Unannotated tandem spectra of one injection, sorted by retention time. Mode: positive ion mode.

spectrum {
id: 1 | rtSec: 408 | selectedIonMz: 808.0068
787.606:999
786.599:745
184.074:460
788.606:418
749.499:199
625.520:172
185.076:70
}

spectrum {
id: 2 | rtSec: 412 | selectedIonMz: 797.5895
184.074:999
786.599:828
185.077:133
749.508:114
787.604:85
625.516:84
608.569:53
795.077:31
}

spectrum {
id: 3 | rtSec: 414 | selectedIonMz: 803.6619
803.655:999
745.594:499
184.073:264
744.589:26
743.579:24
413.267:22
185.076:18
720.588:13
774.598:12
785.652:11
}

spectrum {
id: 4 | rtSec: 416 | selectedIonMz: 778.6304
720.583:999
637.553:731
184.073:229
388.292:72
185.078:48
389.299:47
387.291:36
186.078:33
760.585:33
391.278:26
744.567:25
219.173:22
392.286:22
743.633:20
}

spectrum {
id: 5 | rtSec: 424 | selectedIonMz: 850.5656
763.599:999
850.574:319
184.074:238
762.598:143
794.597:76
791.500:73
790.504:37
784.581:23
}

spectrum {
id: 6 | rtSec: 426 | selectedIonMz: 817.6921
759.633:999
184.074:721
758.512:197
465.347:50
759.567:45
799.664:42
761.591:35
634.526:30
}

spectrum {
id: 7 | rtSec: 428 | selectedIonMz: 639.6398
639.640:999
88.114:299
534.518:112
264.272:79
552.528:62
622.316:52
566.253:27
534.543:26
621.594:19
552.562:18
312.301:15
566.333:11
510.197:10
282.277:10
}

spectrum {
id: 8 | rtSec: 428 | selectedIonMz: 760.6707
184.074:999
185.077:283
742.629:97
758.207:38
125.000:31
}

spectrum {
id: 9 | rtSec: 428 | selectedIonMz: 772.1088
184.073:999
762.598:215
630.560:116
759.625:97
631.558:80
772.102:71
185.074:51
763.602:38
764.602:38
725.517:34
754.617:34
759.666:32
770.164:26
598.559:26
}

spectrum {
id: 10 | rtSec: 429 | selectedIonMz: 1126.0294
574.520:999
1126.038:886
498.355:57
788.614:54
}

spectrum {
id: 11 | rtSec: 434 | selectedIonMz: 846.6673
788.615:999
184.074:168
}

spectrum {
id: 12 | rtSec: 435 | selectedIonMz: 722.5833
581.540:999
580.538:139
579.534:111
}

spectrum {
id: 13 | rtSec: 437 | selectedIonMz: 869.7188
811.666:999
184.073:172
813.622:57
782.573:41
784.609:21
784.577:20
}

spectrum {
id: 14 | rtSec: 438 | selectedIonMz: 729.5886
338.278:999
337.274:792
588.543:580
392.293:540
393.296:531
461.285:78
711.558:67
460.280:66
339.290:64
340.294:62
307.300:52
308.307:44
294.318:42
390.276:36
}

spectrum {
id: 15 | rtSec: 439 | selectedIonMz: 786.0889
184.074:999
125.000:30
767.641:21
}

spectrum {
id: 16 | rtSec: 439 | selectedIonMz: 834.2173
834.216:999
355.070:257
775.578:249
371.100:244
651.589:138
650.587:131
774.577:130
429.088:96
445.120:80
281.052:79
184.073:66
341.018:50
223.062:47
266.996:29
}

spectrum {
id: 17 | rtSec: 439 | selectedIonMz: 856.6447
856.639:999
798.630:491
184.073:136
796.631:41
797.532:15
219.172:13
739.625:12
220.177:11
}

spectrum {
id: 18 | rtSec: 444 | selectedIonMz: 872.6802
814.629:999
184.073:128
}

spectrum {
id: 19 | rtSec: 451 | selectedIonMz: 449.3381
449.336:999
419.313:722
59.063:697
410.303:145
162.947:96
262.254:79
419.815:55
410.808:33
301.204:16
}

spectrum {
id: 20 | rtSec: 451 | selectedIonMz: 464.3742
464.379:999
74.098:623
343.011:232
88.113:72
431.091:33
419.330:32
}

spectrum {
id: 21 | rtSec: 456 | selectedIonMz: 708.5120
708.513:999
663.453:642
607.393:270
551.333:191
495.268:145
667.239:69
567.563:39
439.206:33
651.197:17
}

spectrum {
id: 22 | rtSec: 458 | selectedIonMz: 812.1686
809.643:999
810.648:695
184.072:613
787.664:589
788.672:470
812.160:372
750.580:169
751.580:168
776.593:154
626.588:133
777.592:127
653.601:106
627.584:87
628.589:62
}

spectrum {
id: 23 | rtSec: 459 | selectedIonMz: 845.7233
787.668:999
845.719:189
184.074:176
}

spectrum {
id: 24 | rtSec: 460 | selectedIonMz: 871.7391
813.682:999
871.733:156
184.074:155
}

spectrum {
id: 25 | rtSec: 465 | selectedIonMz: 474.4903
474.488:999
107.071:380
457.460:195
414.314:193
289.272:142
275.259:127
89.061:102
414.271:66
413.808:41
165.090:39
405.311:37
444.815:35
343.194:31
391.223:24
}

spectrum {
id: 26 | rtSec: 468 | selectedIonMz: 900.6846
900.680:999
813.683:281
184.074:120
842.664:53
841.590:27
717.607:13
841.617:12
841.542:6
795.688:6
}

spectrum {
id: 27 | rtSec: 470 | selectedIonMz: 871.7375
813.681:999
871.736:278
184.073:162
811.666:23
}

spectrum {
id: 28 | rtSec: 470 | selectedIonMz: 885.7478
827.686:999
885.738:310
184.073:131
825.668:38
768.663:30
876.676:27
786.672:25
826.677:24
}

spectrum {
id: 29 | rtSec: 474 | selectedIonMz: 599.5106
599.513:999
59.063:162
231.103:34
564.500:32
369.353:12
582.544:9
326.289:9
413.279:5
}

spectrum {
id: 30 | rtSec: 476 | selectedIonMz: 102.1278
102.130:999
60.048:376
60.085:315
58.068:83
74.099:60
72.083:20
57.073:9
}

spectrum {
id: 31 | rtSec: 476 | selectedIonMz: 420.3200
420.318:999
411.312:196
162.949:104
149.027:53
313.006:51
325.029:45
325.046:44
250.252:40
264.262:37
157.015:27
403.222:22
325.064:19
294.993:19
284.966:18
}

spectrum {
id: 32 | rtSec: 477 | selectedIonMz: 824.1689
764.590:999
640.598:701
765.595:538
641.601:247
824.162:171
600.613:28
683.595:23
}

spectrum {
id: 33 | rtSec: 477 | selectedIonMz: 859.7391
801.682:999
184.073:186
}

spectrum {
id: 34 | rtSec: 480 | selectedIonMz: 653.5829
59.063:999
356.289:529
576.510:519
355.286:394
380.290:348
618.549:332
379.285:265
643.531:261
618.571:256
635.609:238
577.574:237
408.326:226
548.477:194
88.114:181
}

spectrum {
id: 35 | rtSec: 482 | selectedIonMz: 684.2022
684.202:999
429.088:275
341.018:176
355.070:116
221.084:54
281.051:34
207.032:27
266.996:24
400.983:24
147.065:15
295.104:14
489.052:10
324.984:8
445.118:7
}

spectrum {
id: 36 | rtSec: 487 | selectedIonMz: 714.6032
714.604:999
369.355:605
697.567:269
339.282:126
415.324:83
370.363:43
679.565:29
131.083:29
163.150:29
189.162:23
179.180:23
679.547:15
599.518:14
}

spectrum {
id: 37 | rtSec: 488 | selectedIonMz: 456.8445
427.324:999
427.831:427
418.320:345
456.851:164
162.948:155
264.268:108
222.018:104
436.326:94
418.821:82
436.306:76
426.819:55
295.203:46
184.073:45
236.997:31
}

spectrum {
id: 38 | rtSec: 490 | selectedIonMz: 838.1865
778.605:999
654.614:654
779.608:613
655.617:275
838.179:211
146.980:20
}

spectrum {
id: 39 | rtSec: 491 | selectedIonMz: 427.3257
427.327:999
418.324:290
162.945:147
264.265:74
222.020:72
185.120:49
184.074:40
136.926:20
322.213:16
118.918:16
102.129:16
295.211:16
376.403:13
125.005:10
}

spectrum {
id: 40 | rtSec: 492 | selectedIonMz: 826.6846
815.700:999
184.074:334
778.609:240
654.618:103
808.692:31
816.707:24
}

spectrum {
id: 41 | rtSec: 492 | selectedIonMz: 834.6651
474.371:999
361.275:970
693.618:939
805.136:129
632.634:123
484.283:112
184.073:109
614.618:93
816.626:54
}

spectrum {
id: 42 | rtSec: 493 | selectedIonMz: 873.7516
815.701:999
873.750:174
184.074:154
786.601:53
}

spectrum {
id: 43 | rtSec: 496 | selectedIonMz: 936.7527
878.698:999
936.745:268
851.696:76
184.073:65
}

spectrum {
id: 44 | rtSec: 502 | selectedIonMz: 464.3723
464.369:999
74.099:641
434.333:303
431.075:123
434.841:84
447.114:81
425.328:70
162.951:49
88.112:32
343.002:24
264.271:21
102.127:17
343.015:16
149.023:16
}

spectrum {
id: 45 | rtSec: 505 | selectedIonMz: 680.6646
680.667:999
59.064:148
663.453:114
604.603:40
381.301:36
607.394:34
383.318:32
551.327:25
463.378:21
369.353:16
409.331:16
662.641:16
519.442:15
495.267:15
}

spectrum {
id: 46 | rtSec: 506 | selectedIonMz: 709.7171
709.718:999
88.114:359
604.603:192
622.612:87
264.269:30
586.595:14
632.626:12
707.459:8
}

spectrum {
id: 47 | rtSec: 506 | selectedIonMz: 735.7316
735.733:999
88.114:322
630.620:189
648.626:111
264.270:35
612.610:18
}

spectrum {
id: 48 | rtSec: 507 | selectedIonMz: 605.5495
236.237:999
264.269:706
237.241:702
587.592:669
265.272:662
575.591:140
254.246:128
279.116:118
282.280:118
224.237:110
250.251:106
283.283:100
251.258:92
255.249:90
}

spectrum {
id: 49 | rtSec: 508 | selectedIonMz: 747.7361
630.615:999
369.351:544
370.351:464
747.735:430
648.622:426
687.604:337
687.575:200
264.266:198
431.337:159
184.073:113
660.629:112
347.180:98
730.591:97
403.236:95
}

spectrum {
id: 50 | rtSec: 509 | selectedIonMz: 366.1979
279.092:999
88.114:348
324.189:135
201.044:93
282.174:49
331.250:43
223.107:36
283.213:25
}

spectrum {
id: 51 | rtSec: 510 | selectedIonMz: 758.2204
758.220:999
281.052:204
503.108:166
429.089:112
341.018:98
415.038:71
355.069:69
221.084:49
147.065:26
326.965:18
207.032:17
267.000:12
295.104:11
741.195:8
}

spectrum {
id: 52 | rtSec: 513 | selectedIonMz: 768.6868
768.686:999
184.070:153
88.113:106
627.522:106
706.608:104
282.277:75
579.534:60
310.316:56
627.551:47
369.357:47
389.313:43
361.276:42
283.276:37
341.309:36
}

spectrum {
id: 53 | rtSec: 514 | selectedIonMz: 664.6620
646.640:999
664.656:578
629.539:203
279.289:187
278.286:169
647.667:104
628.626:94
608.385:85
647.541:65
496.264:55
369.350:49
280.292:38
297.297:35
59.064:34
}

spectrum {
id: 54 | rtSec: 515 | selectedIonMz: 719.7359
719.739:999
88.113:281
632.630:135
370.357:70
618.617:66
369.350:65
339.293:44
333.210:40
282.281:35
702.561:34
184.073:33
283.284:22
702.669:21
660.155:20
}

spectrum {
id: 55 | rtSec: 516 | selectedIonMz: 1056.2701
1056.275:999
371.102:133
355.070:113
445.118:83
429.088:63
341.020:32
281.050:31
519.136:24
503.106:21
266.995:14
415.043:10
297.081:9
1052.888:7
949.231:7
}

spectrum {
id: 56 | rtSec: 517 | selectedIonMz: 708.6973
708.697:999
607.392:115
495.263:107
667.255:107
593.521:105
663.443:96
385.352:88
88.114:87
59.063:85
645.646:70
548.470:48
673.569:45
386.349:44
607.634:42
}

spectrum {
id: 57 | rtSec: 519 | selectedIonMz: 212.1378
212.138:999
195.129:477
129.129:346
84.083:299
128.049:221
133.094:200
195.114:152
170.126:142
195.084:61
88.113:41
}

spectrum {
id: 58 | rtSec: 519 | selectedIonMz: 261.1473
98.978:999
141.040:548
201.056:495
160.036:439
140.004:397
158.999:326
159.028:261
99.976:249
141.010:215
159.996:147
99.987:129
243.147:121
142.034:92
205.127:74
}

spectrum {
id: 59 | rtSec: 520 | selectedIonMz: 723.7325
723.732:999
370.354:435
88.113:354
369.351:308
618.616:214
636.628:83
688.577:50
706.585:37
264.268:27
301.215:19
600.606:19
319.228:14
250.253:14
161.132:13
}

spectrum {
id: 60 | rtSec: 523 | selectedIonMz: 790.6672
790.663:999
605.550:261
88.113:185
184.073:70
772.546:50
730.433:36
731.504:28
705.550:24
705.581:23
185.074:20
479.430:20
605.501:17
755.710:12
702.541:12
}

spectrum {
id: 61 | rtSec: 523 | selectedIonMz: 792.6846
792.680:999
88.112:218
184.072:24
607.551:17
775.650:15
774.554:12
89.116:12
361.275:12
308.289:11
491.379:10
651.531:9
364.141:8
387.271:7
603.536:7
}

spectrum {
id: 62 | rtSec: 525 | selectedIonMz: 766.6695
766.668:999
88.113:195
684.624:11
338.210:11
102.128:9
184.075:7
188.143:7
581.534:7
387.288:7
707.511:6
706.515:5
}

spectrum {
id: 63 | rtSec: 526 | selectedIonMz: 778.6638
778.659:999
743.618:751
473.329:216
221.047:106
761.631:96
725.603:78
461.292:73
489.327:38
760.637:34
193.016:25
237.041:24
209.009:23
491.334:22
579.522:22
}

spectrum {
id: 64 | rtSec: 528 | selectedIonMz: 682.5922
682.598:999
409.331:371
383.315:319
577.519:297
549.486:90
664.660:86
437.363:71
465.393:54
411.346:45
521.457:41
665.457:30
385.346:22
381.299:20
495.441:18
}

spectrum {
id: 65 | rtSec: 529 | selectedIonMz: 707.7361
707.738:999
88.113:262
690.718:200
524.478:88
644.627:78
620.631:77
608.636:69
672.602:67
59.063:59
630.533:55
662.639:50
690.601:36
648.558:28
647.538:26
}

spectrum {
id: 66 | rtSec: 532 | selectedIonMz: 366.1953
279.093:999
88.114:426
201.050:118
324.191:81
239.155:40
282.189:32
265.134:31
223.100:29
331.955:24
281.197:22
279.132:22
}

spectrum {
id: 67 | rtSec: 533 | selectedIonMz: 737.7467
737.749:999
88.114:528
632.634:322
650.643:141
264.270:51
614.618:27
702.582:11
}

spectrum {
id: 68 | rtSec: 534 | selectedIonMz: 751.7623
751.764:999
102.129:457
632.633:110
634.642:67
710.376:50
650.645:47
88.113:29
652.651:25
264.270:24
633.638:22
646.649:10
616.622:10
101.109:10
60.084:10
}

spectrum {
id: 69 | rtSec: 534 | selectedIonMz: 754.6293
672.626:999
754.626:401
713.386:140
713.568:32
694.596:27
}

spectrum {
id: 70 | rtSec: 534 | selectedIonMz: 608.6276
608.634:999
590.621:270
268.300:158
340.356:76
286.310:39
591.574:15
591.606:11
591.349:8
606.678:7
591.629:7
240.264:7
591.529:6
368.393:6
102.133:6
}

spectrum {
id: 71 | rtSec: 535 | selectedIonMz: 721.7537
721.752:999
88.113:294
370.352:160
369.352:157
634.648:119
580.536:83
704.570:51
616.629:33
658.638:31
686.556:30
676.642:28
451.217:26
704.747:17
59.064:17
}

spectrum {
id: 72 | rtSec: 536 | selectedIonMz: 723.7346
723.740:999
369.351:317
370.355:276
663.454:172
632.628:156
88.113:127
650.655:95
663.436:65
338.247:47
650.616:45
706.502:41
636.657:40
608.567:40
59.063:39
}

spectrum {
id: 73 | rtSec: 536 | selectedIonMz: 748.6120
748.615:999
369.350:63
184.074:59
432.347:40
629.531:38
102.133:20
88.114:17
313.281:15
713.701:10
713.565:10
649.497:10
616.173:9
731.579:8
713.640:8
}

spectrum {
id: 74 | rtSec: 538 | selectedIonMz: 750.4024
709.379:999
750.406:154
}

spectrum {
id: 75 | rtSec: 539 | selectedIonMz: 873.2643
873.269:999
786.596:166
59.063:53
184.072:40
772.597:15
856.693:10
855.584:8
855.793:7
760.261:6
603.539:6
855.696:5
837.656:5
837.725:5
}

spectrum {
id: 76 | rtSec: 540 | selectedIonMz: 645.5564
369.353:999
645.562:845
367.334:152
277.219:50
243.209:47
161.136:45
175.147:33
460.276:32
147.117:28
183.210:26
363.314:26
259.241:24
203.183:24
233.232:24
}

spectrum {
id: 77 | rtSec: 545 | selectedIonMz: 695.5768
580.537:999
369.351:143
327.239:25
}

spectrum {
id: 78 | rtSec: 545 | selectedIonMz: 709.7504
709.753:999
646.644:556
88.113:301
264.269:168
664.653:155
622.644:124
650.145:78
674.621:71
429.368:61
664.683:55
628.641:52
674.598:46
250.256:45
409.370:38
}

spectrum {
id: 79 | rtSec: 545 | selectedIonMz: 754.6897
754.684:999
551.500:274
88.113:250
523.475:114
686.639:38
577.519:34
719.583:29
737.497:26
672.612:22
639.558:20
737.565:16
481.376:16
102.130:16
551.532:15
}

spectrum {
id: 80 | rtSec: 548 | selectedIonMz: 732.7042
732.696:999
88.113:154
184.072:38
370.352:28
371.359:24
547.329:17
369.353:14
697.617:13
435.382:12
715.590:11
697.592:9
368.341:8
697.550:6
714.726:6
}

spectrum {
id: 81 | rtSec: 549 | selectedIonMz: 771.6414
711.563:999
689.575:433
640.623:398
184.074:358
709.554:347
431.283:264
754.528:262
352.219:225
706.455:202
611.881:181
753.589:175
713.581:148
612.884:139
360.353:123
}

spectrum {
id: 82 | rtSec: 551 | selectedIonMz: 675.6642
640.627:999
360.351:392
642.667:160
675.664:94
658.638:73
642.088:43
642.299:37
641.688:36
638.586:32
642.883:31
281.284:26
642.483:21
}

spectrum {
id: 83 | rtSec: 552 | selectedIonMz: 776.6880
640.627:999
577.516:427
88.113:228
716.567:169
759.733:128
360.349:123
741.751:122
675.646:91
759.535:73
118.085:71
574.503:60
759.628:60
477.360:58
184.071:56
}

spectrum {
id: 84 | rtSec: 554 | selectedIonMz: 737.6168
576.505:999
440.381:982
464.380:977
439.378:676
463.375:622
438.367:352
59.063:314
520.444:286
702.580:278
437.365:257
492.414:248
575.504:219
548.476:200
604.539:199
}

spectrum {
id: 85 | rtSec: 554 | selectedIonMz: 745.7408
745.744:999
88.114:685
88.076:18
184.075:16
687.575:16
}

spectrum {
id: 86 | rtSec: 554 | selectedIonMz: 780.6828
780.680:999
745.621:212
102.129:146
577.518:51
721.477:42
597.498:40
549.489:38
474.327:35
475.318:29
184.074:28
763.638:27
720.538:25
698.597:23
551.500:23
}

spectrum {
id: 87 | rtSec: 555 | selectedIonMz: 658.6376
640.627:999
658.646:930
360.353:147
369.353:73
}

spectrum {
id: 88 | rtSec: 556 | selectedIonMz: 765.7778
765.782:999
680.624:532
88.113:216
660.662:183
580.537:57
678.678:54
748.630:46
575.490:44
467.395:44
604.533:43
703.593:38
465.384:30
493.423:29
102.129:28
}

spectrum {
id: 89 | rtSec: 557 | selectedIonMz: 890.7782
890.775:999
855.745:845
577.518:282
599.504:202
573.488:131
617.505:88
873.746:80
837.733:80
591.493:69
576.508:63
593.504:62
616.504:59
592.501:53
261.221:48
}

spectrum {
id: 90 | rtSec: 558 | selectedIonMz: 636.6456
618.655:999
268.301:704
368.389:270
286.310:110
619.635:87
267.195:47
562.600:26
601.513:25
}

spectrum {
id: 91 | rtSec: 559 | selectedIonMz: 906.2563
906.260:999
429.088:181
355.070:117
341.017:47
281.052:42
221.085:30
503.106:16
295.103:13
207.034:11
415.035:10
889.241:9
267.000:8
369.124:8
577.125:7
}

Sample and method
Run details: run type: pooled QC; method: reversed-phase LC-MS, positive mode, QTOF
Project: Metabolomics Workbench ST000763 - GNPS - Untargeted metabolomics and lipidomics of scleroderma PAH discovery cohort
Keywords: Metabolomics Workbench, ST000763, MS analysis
